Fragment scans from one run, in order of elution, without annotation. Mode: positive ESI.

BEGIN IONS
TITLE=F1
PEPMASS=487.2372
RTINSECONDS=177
119.048 86
129.100 132
136.074 999
137.077 103
147.042 105
181.095 141
226.116 119
292.126 127
390.161 121
407.188 121
END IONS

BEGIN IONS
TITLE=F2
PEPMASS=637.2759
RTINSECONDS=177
157.095 175
169.095 64
185.090 346
189.085 116
217.079 426
253.115 263
288.116 159
350.167 999
351.170 213
421.204 140
END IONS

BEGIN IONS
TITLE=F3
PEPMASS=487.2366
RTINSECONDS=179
119.047 88
129.100 137
136.074 999
137.077 103
147.042 103
181.095 137
226.115 109
292.126 127
390.161 109
407.188 109
END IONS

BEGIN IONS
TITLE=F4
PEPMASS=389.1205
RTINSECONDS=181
84.044 694
129.064 197
130.048 999
213.996 458
222.067 255
238.086 374
241.032 599
253.032 550
270.058 328
355.073 500
END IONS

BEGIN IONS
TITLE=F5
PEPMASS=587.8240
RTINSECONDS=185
86.096 752
110.070 574
226.116 862
231.120 733
355.157 986
431.923 516
519.308 999
549.638 920
549.973 979
550.306 561
END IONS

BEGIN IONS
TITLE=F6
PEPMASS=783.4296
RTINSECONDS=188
244.090 382
246.142 373
355.157 401
549.639 535
549.974 457
646.880 766
647.382 516
740.062 370
777.755 347
783.429 999
END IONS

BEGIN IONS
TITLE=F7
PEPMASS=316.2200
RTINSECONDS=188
86.096 999
87.099 53
132.100 596
133.104 47
146.058 62
157.132 528
158.135 47
185.126 103
188.068 191
203.137 280
END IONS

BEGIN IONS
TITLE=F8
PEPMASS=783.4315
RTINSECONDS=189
244.091 442
246.142 401
355.159 385
549.641 606
549.974 439
582.664 354
646.882 838
647.384 647
740.065 378
783.430 999
END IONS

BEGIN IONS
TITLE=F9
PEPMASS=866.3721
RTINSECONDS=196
136.076 151
242.114 102
285.157 79
313.152 297
350.136 74
517.243 999
518.245 292
662.281 182
680.306 114
866.372 162
END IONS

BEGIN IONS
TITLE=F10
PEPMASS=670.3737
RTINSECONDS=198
129.103 758
200.104 999
201.088 954
216.099 697
216.136 594
226.120 832
354.217 640
530.297 728
632.379 473
643.382 861
END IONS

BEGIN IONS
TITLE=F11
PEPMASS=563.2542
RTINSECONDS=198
120.082 999
121.085 89
136.076 831
137.080 76
182.082 158
207.114 723
208.117 94
235.109 301
283.146 121
329.152 350
END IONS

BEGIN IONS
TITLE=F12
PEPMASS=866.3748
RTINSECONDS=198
136.076 165
242.115 107
285.157 92
313.153 338
350.137 77
517.244 999
518.247 294
662.283 172
680.308 105
866.374 131
END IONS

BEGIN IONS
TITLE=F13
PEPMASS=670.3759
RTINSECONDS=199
129.103 751
200.105 926
201.089 999
216.100 715
216.137 590
226.120 844
354.217 649
425.256 488
530.298 734
643.384 759
END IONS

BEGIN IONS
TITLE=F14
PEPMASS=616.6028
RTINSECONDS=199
129.103 999
169.135 261
200.105 423
201.089 414
216.136 639
226.121 466
315.205 465
354.217 305
428.291 345
524.324 262
END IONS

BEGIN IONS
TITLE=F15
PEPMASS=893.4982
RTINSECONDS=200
216.100 242
354.217 291
530.299 261
632.381 342
632.883 259
643.383 316
681.916 399
682.417 278
839.507 247
893.498 999
END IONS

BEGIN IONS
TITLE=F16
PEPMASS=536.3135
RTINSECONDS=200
86.098 297
110.072 220
120.082 463
129.103 999
131.119 366
136.077 518
209.105 284
217.136 187
226.157 291
242.152 346
END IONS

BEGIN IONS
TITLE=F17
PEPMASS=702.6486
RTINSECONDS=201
129.104 257
130.051 891
147.078 999
173.131 732
201.126 304
216.101 155
226.121 426
354.219 336
425.257 280
524.326 210
END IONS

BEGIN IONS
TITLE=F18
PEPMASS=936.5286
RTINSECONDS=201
226.122 99
354.219 145
515.289 160
732.442 204
732.943 159
781.977 244
782.478 206
782.980 103
843.505 103
936.528 999
END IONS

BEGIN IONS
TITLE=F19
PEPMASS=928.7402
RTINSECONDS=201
148.062 679
203.087 779
247.132 901
702.057 665
707.727 739
708.061 907
798.447 708
860.135 613
860.469 999
860.803 774
END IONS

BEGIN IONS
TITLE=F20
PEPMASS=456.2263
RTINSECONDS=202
84.082 233
129.103 999
136.077 215
167.084 698
185.095 505
217.137 387
226.158 574
233.098 272
310.180 380
407.234 352
END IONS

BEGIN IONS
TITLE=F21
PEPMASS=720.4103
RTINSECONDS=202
129.104 345
173.131 999
200.106 769
201.090 782
201.126 368
218.117 436
226.122 543
354.219 516
425.258 368
524.328 313
END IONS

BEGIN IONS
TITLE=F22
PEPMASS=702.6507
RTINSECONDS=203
86.098 202
129.104 434
130.052 839
147.079 999
173.131 734
201.126 313
226.122 417
354.219 360
425.258 286
524.328 218
END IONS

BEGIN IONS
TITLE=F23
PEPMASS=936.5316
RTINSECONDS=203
173.131 205
226.122 218
354.220 281
515.292 199
732.444 309
732.945 248
781.979 365
782.481 283
843.508 177
936.530 999
END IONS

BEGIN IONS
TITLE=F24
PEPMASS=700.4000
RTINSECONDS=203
86.098 377
129.104 726
130.052 998
147.078 999
169.136 330
173.131 908
201.126 426
226.122 574
268.171 345
354.220 403
END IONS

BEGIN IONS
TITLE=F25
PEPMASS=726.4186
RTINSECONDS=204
130.052 398
147.079 629
169.137 970
185.168 999
197.133 501
213.164 474
226.123 655
354.221 525
425.260 594
524.329 558
END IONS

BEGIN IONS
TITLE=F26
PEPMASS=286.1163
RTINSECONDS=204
123.045 105
135.083 335
141.003 86
149.062 123
155.019 116
163.078 999
164.086 908
165.090 125
179.056 94
197.067 481
END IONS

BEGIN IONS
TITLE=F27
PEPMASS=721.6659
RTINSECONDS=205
129.105 372
173.132 999
200.107 769
201.091 764
201.127 408
218.118 417
226.123 636
354.221 540
425.260 418
524.330 348
END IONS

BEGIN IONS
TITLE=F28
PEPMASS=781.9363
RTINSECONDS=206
136.078 945
181.101 523
268.171 393
276.140 482
277.124 498
292.135 999
294.151 416
381.257 410
420.196 510
781.936 656
END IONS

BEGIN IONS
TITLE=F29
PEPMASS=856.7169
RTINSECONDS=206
86.099 408
171.116 380
181.101 389
199.112 659
203.089 602
447.218 551
459.255 999
702.062 391
708.067 471
798.452 382
END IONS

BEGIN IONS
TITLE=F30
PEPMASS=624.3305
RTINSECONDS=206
540.018 101
558.028 45
622.042 999
END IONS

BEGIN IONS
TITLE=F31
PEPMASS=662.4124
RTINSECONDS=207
200.143 130
228.139 109
253.171 31
305.167 48
341.226 34
497.330 32
515.341 195
516.344 54
645.386 34
662.412 999
END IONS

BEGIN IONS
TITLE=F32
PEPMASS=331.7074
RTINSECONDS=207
86.098 535
113.109 330
120.082 468
141.104 667
166.088 331
175.121 628
253.169 591
288.207 999
305.165 664
322.192 803
END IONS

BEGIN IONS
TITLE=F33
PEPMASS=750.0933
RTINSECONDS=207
169.136 873
185.167 999
197.131 503
200.106 471
201.089 481
213.162 468
226.122 526
354.219 483
425.256 536
524.326 566
END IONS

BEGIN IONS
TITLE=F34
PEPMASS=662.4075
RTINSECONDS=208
159.094 42
200.142 150
228.137 129
253.169 39
305.165 55
341.223 38
515.337 220
516.339 59
645.380 37
662.408 999
END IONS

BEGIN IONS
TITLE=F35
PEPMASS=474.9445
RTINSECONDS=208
120.082 999
129.104 599
130.051 593
136.077 384
147.078 388
183.151 135
201.126 187
207.115 150
229.122 182
244.133 188
END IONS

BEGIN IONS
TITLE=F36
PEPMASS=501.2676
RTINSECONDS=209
120.082 575
136.077 999
199.109 295
227.104 306
243.136 166
276.160 168
287.152 542
304.179 372
404.244 227
432.239 363
END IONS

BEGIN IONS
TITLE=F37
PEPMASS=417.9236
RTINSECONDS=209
70.066 161
129.103 776
136.076 999
230.152 365
233.130 209
235.146 170
239.152 331
256.169 216
275.151 160
329.221 351
END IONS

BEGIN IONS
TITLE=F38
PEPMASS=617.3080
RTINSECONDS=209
132.103 653
169.135 934
197.130 760
216.099 435
219.136 922
245.130 365
326.173 999
327.174 370
346.179 365
371.195 383
END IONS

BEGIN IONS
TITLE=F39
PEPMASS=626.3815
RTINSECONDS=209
129.103 999
230.151 734
233.130 208
256.167 230
261.125 273
311.210 212
329.221 642
369.252 190
442.306 219
623.037 224
END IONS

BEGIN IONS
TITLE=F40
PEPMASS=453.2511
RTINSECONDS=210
86.098 475
102.056 447
157.062 554
200.141 650
216.100 652
253.168 504
288.206 543
305.164 745
322.191 984
435.276 999
END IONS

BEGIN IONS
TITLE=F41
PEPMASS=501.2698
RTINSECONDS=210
120.082 575
136.077 999
197.131 155
199.110 470
227.105 442
243.137 162
287.154 563
304.180 337
404.245 199
432.241 309
END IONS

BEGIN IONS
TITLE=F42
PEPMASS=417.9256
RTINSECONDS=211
70.067 246
129.103 792
136.077 999
183.151 571
188.073 295
230.152 312
233.132 203
239.152 305
275.153 196
329.221 318
END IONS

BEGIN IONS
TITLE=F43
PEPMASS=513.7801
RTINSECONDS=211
136.077 999
155.083 297
156.079 543
183.151 155
217.136 385
235.147 227
337.228 285
365.223 161
366.220 158
423.241 203
END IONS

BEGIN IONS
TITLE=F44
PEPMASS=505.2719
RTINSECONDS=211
70.067 148
86.098 146
120.083 214
136.076 240
166.088 204
199.110 974
215.141 378
227.105 999
279.173 150
340.191 146
END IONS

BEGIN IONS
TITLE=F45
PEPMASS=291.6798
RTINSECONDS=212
86.099 60
103.056 107
112.089 124
120.083 999
121.086 84
185.107 133
194.121 86
211.148 71
253.171 441
259.161 110
END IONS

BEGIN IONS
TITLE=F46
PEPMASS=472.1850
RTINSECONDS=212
112.042 141
130.052 999
163.078 265
164.085 146
167.020 269
197.067 808
223.083 209
240.110 328
343.139 160
397.151 120
END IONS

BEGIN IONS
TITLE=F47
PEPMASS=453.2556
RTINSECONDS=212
86.099 450
120.083 999
129.105 582
136.078 431
200.144 335
216.102 307
217.044 470
305.166 342
322.194 387
435.279 315
END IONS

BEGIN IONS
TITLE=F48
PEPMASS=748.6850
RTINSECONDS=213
86.098 497
129.104 594
166.090 738
200.106 928
201.090 999
218.118 495
226.123 784
261.129 553
354.220 814
489.243 641
END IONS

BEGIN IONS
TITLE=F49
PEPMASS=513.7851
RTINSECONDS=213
86.098 272
110.074 418
136.078 999
155.087 278
156.080 682
217.137 270
231.127 240
273.082 249
337.228 238
435.280 366
END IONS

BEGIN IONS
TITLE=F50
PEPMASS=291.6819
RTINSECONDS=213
86.099 64
103.057 114
112.090 117
120.084 999
121.087 88
185.108 113
194.123 75
211.150 65
253.173 361
259.163 89
END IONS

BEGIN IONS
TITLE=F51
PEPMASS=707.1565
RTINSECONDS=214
120.084 534
129.106 351
166.091 999
216.104 359
216.140 289
226.125 389
237.130 411
354.224 327
530.309 353
643.396 350
END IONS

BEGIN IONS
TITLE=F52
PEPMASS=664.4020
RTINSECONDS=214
86.099 397
187.077 155
199.186 999
227.182 477
284.205 292
300.164 393
385.256 160
413.251 295
488.296 282
664.401 152
END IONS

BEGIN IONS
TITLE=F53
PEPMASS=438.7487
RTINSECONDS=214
84.084 160
129.105 115
146.064 384
159.096 233
181.138 93
183.154 108
188.076 999
189.079 122
205.103 136
386.250 95
END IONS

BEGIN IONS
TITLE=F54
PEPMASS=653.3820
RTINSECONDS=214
120.084 360
129.106 686
166.091 510
198.130 197
216.140 361
226.125 460
230.120 999
315.212 286
428.299 197
468.258 242
END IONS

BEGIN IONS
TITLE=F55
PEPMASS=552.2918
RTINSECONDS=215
136.080 999
165.060 122
182.087 180
183.155 280
211.151 154
268.174 143
293.123 138
299.149 500
327.145 264
351.214 117
END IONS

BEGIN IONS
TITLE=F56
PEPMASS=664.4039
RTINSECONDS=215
86.099 464
171.118 183
187.078 171
199.187 999
227.182 487
284.206 295
300.166 394
374.252 156
413.252 275
488.299 265
END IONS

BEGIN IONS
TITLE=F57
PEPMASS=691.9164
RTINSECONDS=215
129.107 466
226.126 450
355.172 423
519.331 460
549.663 615
549.999 713
550.332 407
646.909 999
647.411 809
662.420 414
END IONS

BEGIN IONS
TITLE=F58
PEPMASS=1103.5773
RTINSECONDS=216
327.145 113
369.226 79
426.216 59
497.288 94
660.356 68
678.368 999
679.371 361
680.373 84
777.439 92
1103.578 364
END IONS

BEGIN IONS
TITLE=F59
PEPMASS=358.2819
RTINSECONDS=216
86.100 999
87.098 51
132.105 59
199.187 517
200.189 46
227.182 87
245.194 193
END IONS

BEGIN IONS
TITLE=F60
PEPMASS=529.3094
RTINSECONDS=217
120.084 998
129.106 629
136.080 999
165.060 401
182.087 468
183.155 322
244.137 233
247.115 204
292.138 244
293.123 213
END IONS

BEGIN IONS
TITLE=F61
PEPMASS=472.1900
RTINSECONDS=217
112.043 140
130.054 999
163.080 322
164.087 163
197.069 728
223.086 420
240.113 265
306.125 143
343.143 138
397.156 126
END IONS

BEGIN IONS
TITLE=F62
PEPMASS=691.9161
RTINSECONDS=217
226.125 408
355.172 382
519.332 414
549.664 586
549.999 568
550.333 352
646.908 999
647.411 760
662.420 370
690.331 365
END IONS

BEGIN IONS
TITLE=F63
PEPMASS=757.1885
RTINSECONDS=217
120.085 523
166.091 999
173.134 519
201.130 260
226.126 338
237.131 486
344.193 545
354.225 346
730.433 319
732.455 271
END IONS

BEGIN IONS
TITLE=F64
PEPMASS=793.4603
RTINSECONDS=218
120.084 291
129.106 289
183.155 410
292.138 623
293.124 561
310.150 518
339.214 375
520.294 597
591.333 241
793.460 999
END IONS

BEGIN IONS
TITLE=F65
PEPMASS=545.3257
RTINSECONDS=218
159.096 999
160.099 111
170.065 381
187.092 186
200.146 89
204.120 361
215.125 104
287.159 100
298.128 300
315.155 456
END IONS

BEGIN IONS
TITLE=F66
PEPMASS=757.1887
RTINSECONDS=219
120.085 494
166.091 999
173.134 506
201.129 260
226.126 342
237.131 469
344.193 474
354.226 332
730.432 285
732.455 239
END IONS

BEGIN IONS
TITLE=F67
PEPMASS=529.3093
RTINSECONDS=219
120.085 572
127.090 228
129.106 375
136.080 611
155.086 407
165.060 211
182.087 280
183.155 206
229.161 999
244.138 136
END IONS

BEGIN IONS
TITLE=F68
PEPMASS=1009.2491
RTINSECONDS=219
173.134 144
226.125 140
354.224 204
358.208 239
732.456 276
732.957 182
781.992 329
782.493 318
843.521 148
1009.249 999
END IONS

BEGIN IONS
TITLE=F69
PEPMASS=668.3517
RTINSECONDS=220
120.085 123
136.080 191
199.114 321
227.110 508
228.113 61
243.142 210
261.152 103
283.154 182
358.209 999
359.212 202
END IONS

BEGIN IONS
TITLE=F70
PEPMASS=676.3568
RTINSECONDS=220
120.085 273
136.080 999
137.083 94
157.138 102
185.135 275
283.153 354
284.157 70
311.149 149
329.160 268
348.203 268
END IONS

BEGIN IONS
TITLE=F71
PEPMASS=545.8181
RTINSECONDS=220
120.085 999
129.106 287
199.114 350
204.141 210
217.140 819
219.156 347
227.110 786
245.136 308
326.182 407
351.214 290
END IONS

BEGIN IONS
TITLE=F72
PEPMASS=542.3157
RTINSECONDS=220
120.085 999
129.106 259
199.114 239
217.141 410
219.156 454
227.110 440
234.152 132
245.136 147
247.152 180
326.182 184
END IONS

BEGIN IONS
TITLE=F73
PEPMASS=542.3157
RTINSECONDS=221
120.085 999
129.106 261
141.106 127
199.114 244
217.140 377
219.156 428
227.110 421
245.137 130
247.152 172
326.182 160
END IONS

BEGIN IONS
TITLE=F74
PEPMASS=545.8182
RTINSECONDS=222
70.068 151
120.085 999
129.106 280
199.114 291
217.140 575
219.156 319
227.110 591
245.136 202
326.182 255
351.214 172
END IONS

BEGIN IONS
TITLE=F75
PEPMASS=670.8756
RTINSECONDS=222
136.080 944
217.141 999
227.110 439
235.152 583
245.136 457
358.209 724
417.740 387
470.251 353
539.805 374
540.306 280
END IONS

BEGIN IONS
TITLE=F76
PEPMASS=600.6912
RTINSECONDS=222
120.084 441
129.106 588
143.123 428
188.077 293
199.114 436
217.141 999
227.110 926
245.137 395
326.182 393
544.977 240
END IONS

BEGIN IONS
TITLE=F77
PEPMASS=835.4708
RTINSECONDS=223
136.078 640
243.138 338
260.165 252
334.182 836
371.199 255
389.210 206
463.227 234
576.313 325
704.374 255
835.471 999
END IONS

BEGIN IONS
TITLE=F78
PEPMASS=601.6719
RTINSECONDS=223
120.083 702
129.104 546
143.120 385
166.089 397
185.168 359
199.112 409
217.137 999
226.123 368
227.107 820
245.133 391
END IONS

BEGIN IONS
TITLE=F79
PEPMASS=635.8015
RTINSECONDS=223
129.104 274
136.078 589
159.094 204
181.100 211
188.073 999
189.077 139
205.101 433
292.134 250
313.155 158
517.249 218
END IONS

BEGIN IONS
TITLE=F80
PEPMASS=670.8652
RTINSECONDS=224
120.083 581
136.078 968
201.126 534
217.137 615
227.106 559
233.167 535
235.147 368
245.131 329
261.163 460
358.203 999
END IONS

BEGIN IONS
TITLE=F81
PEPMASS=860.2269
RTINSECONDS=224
136.078 200
185.168 278
233.132 277
261.129 236
405.736 999
406.238 559
527.292 812
528.293 246
810.465 403
811.467 208
END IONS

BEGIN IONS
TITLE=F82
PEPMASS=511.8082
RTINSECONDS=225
86.097 415
136.077 704
185.166 883
233.129 999
235.144 374
239.151 354
261.125 615
405.731 645
406.233 325
434.242 310
END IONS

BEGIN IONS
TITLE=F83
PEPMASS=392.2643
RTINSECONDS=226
86.099 189
120.084 999
121.087 111
233.170 181
245.192 55
END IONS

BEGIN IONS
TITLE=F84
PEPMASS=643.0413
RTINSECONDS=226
86.099 260
136.079 999
155.085 249
183.154 317
211.149 220
249.166 559
266.120 179
268.171 278
351.210 308
530.352 186
END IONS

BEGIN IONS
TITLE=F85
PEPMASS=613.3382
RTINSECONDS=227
120.084 999
129.105 180
141.105 130
169.101 189
199.112 157
217.139 301
219.154 748
227.108 331
247.150 312
326.180 162
END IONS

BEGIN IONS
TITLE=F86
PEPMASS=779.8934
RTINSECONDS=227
120.083 278
136.079 151
233.170 999
234.173 102
245.191 229
261.166 824
262.169 98
292.136 101
350.180 270
392.264 348
END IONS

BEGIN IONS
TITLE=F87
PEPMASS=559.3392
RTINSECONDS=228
86.099 453
120.084 483
136.080 565
185.170 999
213.167 317
228.140 299
244.100 601
322.197 269
358.147 301
435.285 235
END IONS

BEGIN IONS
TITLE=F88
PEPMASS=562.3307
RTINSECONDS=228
86.099 547
120.084 882
129.106 311
136.080 958
185.170 999
213.166 314
244.100 547
322.197 250
358.147 338
435.285 273
END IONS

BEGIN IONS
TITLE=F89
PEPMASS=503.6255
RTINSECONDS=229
120.084 999
129.106 383
136.079 232
162.027 357
177.039 275
217.139 243
219.155 457
227.109 349
229.044 339
247.152 220
END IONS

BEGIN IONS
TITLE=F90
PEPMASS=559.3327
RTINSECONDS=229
86.099 253
136.077 288
144.083 952
171.095 999
184.075 249
185.168 331
244.098 212
266.119 356
310.124 220
327.151 480
END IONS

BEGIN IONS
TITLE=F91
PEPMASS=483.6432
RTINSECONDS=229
84.047 130
84.083 152
86.098 229
129.104 434
132.105 162
136.078 999
137.082 129
183.152 316
339.211 129
393.773 249
END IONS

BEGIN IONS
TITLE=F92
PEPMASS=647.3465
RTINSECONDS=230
84.046 317
86.099 609
110.073 345
120.083 353
129.104 999
132.104 361
159.094 404
197.132 388
226.124 353
243.140 542
END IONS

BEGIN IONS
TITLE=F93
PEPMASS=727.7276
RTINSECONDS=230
169.136 417
197.132 382
215.143 238
233.154 999
326.177 607
327.179 191
542.761 299
543.263 261
551.767 207
659.335 210
END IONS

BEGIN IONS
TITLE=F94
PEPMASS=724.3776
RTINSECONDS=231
169.135 524
197.130 460
215.141 221
233.152 999
326.175 662
327.176 189
475.224 226
542.757 302
543.258 215
570.298 213
END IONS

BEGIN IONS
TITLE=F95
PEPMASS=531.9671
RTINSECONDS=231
120.082 999
129.103 309
141.104 144
186.125 148
199.109 181
217.135 295
219.152 493
227.105 306
245.131 112
247.146 161
END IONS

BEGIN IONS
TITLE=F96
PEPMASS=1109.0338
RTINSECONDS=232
183.149 141
211.144 204
212.103 333
415.234 745
416.238 189
845.412 140
950.960 505
951.462 468
951.963 270
1109.035 999
END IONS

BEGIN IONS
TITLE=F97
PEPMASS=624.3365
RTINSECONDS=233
540.007 103
622.029 999
END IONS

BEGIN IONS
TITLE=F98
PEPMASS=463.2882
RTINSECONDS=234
86.096 214
120.080 999
121.083 96
191.116 879
192.119 115
219.111 377
220.114 49
233.163 102
245.184 209
END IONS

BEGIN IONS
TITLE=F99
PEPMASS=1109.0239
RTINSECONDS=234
183.148 144
211.142 217
212.101 347
415.231 850
416.234 205
845.404 136
950.951 487
951.453 444
951.953 263
1109.024 999
END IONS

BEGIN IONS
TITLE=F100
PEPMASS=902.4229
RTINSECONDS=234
120.080 130
207.111 89
227.101 201
235.106 335
358.195 999
359.198 195
382.173 470
383.177 115
521.257 186
902.423 116
END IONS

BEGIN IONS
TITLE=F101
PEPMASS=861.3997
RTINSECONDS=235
136.074 169
157.096 100
185.091 223
253.116 159
299.137 383
327.131 511
328.134 104
350.168 999
351.172 215
426.199 156
END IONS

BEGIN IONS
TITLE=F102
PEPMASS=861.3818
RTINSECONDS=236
136.072 200
157.092 111
185.087 242
253.111 167
299.130 418
327.125 539
328.128 110
350.161 999
351.164 215
426.190 146
END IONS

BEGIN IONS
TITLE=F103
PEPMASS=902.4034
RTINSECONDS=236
120.077 150
207.107 102
227.096 219
235.101 358
358.187 999
359.190 202
382.165 454
383.168 118
521.246 176
902.405 96
END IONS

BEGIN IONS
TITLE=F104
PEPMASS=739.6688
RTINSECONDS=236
86.094 156
146.056 126
159.087 164
183.144 297
188.065 999
189.068 120
205.091 418
211.138 226
212.097 500
415.222 192
END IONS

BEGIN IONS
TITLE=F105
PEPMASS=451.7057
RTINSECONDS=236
86.094 183
120.078 371
136.071 999
137.074 137
207.107 593
227.098 118
235.099 338
283.138 144
290.200 144
382.161 107
END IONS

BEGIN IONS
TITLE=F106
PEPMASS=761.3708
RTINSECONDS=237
295.132 419
323.163 511
380.161 496
392.181 999
410.191 423
485.226 443
640.347 442
673.320 430
682.330 497
747.850 487
END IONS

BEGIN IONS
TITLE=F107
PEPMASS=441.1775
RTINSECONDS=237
117.027 41
145.020 373
149.051 40
177.044 999
178.048 126
265.140 96
END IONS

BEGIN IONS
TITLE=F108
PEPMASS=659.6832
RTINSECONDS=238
129.095 869
130.058 324
159.083 999
200.128 315
231.157 245
439.721 534
440.223 263
496.260 301
539.281 300
595.820 303
END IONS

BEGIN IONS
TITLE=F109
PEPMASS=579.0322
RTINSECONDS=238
120.074 999
129.095 229
169.087 90
199.096 187
217.121 271
227.090 305
234.133 93
245.116 137
267.134 303
295.128 227
END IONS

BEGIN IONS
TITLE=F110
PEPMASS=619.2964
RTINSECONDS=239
120.073 840
204.122 158
217.120 330
219.135 999
227.089 431
245.113 218
247.129 556
326.151 350
351.181 268
460.719 160
END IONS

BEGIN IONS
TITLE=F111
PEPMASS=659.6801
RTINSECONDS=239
129.094 898
130.057 321
159.082 999
200.127 321
231.156 226
439.719 547
440.220 254
496.258 326
539.279 303
595.817 322
END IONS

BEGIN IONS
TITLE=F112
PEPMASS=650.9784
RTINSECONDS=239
120.073 999
129.094 148
141.093 147
169.086 201
217.120 370
219.135 924
227.088 408
245.113 159
247.128 445
326.151 210
END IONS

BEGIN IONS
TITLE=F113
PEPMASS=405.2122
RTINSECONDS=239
86.092 249
112.080 177
120.073 999
141.093 396
155.108 339
166.076 218
183.101 246
200.126 335
253.151 603
259.139 205
END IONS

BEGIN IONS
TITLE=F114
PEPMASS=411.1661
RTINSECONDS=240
117.026 56
119.041 51
120.073 157
145.019 432
147.034 532
149.051 58
177.044 999
178.046 116
219.136 52
235.129 80
END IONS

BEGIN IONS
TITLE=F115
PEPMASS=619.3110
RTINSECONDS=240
120.076 896
204.126 169
217.125 333
219.141 999
220.144 167
227.094 455
245.119 226
247.134 558
326.159 360
351.189 274
END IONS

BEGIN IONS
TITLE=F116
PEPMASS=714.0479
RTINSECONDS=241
129.097 907
130.060 313
159.085 999
200.131 284
231.161 244
315.133 265
620.819 553
621.320 358
677.359 502
677.861 398
END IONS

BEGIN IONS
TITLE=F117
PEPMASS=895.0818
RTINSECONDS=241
323.159 438
392.178 657
395.213 219
410.187 384
491.242 308
526.250 247
601.311 679
640.342 999
641.344 346
685.799 223
END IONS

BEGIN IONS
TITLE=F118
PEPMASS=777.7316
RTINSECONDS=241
86.093 237
131.112 296
136.070 452
242.140 999
243.144 173
249.150 212
277.144 250
292.118 171
405.198 449
530.320 184
END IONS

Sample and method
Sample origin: Mus musculus
MS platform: impact
Run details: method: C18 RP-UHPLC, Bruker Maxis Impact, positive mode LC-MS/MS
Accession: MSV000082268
